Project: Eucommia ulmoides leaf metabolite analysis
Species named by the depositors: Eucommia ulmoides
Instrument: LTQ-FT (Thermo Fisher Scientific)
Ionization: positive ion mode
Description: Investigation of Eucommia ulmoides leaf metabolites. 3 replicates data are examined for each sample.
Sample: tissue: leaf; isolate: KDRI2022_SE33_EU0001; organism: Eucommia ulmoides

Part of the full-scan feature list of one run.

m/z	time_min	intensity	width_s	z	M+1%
1142.288	24.29	1.5e4	11	1	71
538.192	24.32	5.7e4	13	1	22
1097.337	24.32	1.4e4	10	-	-
935.231	24.32	1.4e4	11	-	-
581.636	24.32	1.3e4	15	2	69
235.181	24.34	6.9e4	6	-	-
377.075	24.34	6.0e4	37	1	15
380.032	24.34	5.6e4	22	-	-
308.001	24.34	5.1e4	35	-	-
733.187	24.34	4.5e4	13	-	-
309.998	24.34	4.3e4	123	-	-
581.134	24.34	4.3e4	11	1	21
758.183	24.34	3.0e4	11	2	61
551.124	24.34	3.0e4	13	2	58
1089.235	24.34	2.9e4	9	-	-
965.242	24.34	2.4e4	11	2	107
379.039	24.34	2.2e4	6	-	-
728.172	24.34	2.0e4	9	-	-
404.087	24.34	1.9e4	6	-	-
1023.399	24.34	1.4e4	30	-	-
788.193	24.34	1.2e4	20	2	117
743.241	24.36	6.3e4	12	1	29
377.081	24.36	4.2e4	40	-	-
1085.277	24.36	3.5e4	11	-	-
591.182	24.36	3.4e4	15	-	-
647.159	24.36	2.8e4	20	-	-
1137.329	24.36	2.7e4	8	-	-
732.171	24.36	2.4e4	17	1	40
963.377	24.36	2.3e4	7	-	-
663.136	24.36	2.0e4	7	-	-
726.212	24.36	1.6e4	13	-	-
307.994	24.36	1.5e4	15	-	-
743.203	24.36	1.5e4	12	-	-
725.195	24.36	1.3e4	7	-	-
780.284	24.36	1.2e4	13	-	-
867.198	24.39	6.9e4	9	1	42
867.165	24.39	4.1e4	11	1	49
743.227	24.39	1.4e4	8	-	-
778.265	24.41	4.7e4	12	1	33
783.218	24.41	3.4e4	10	1	60
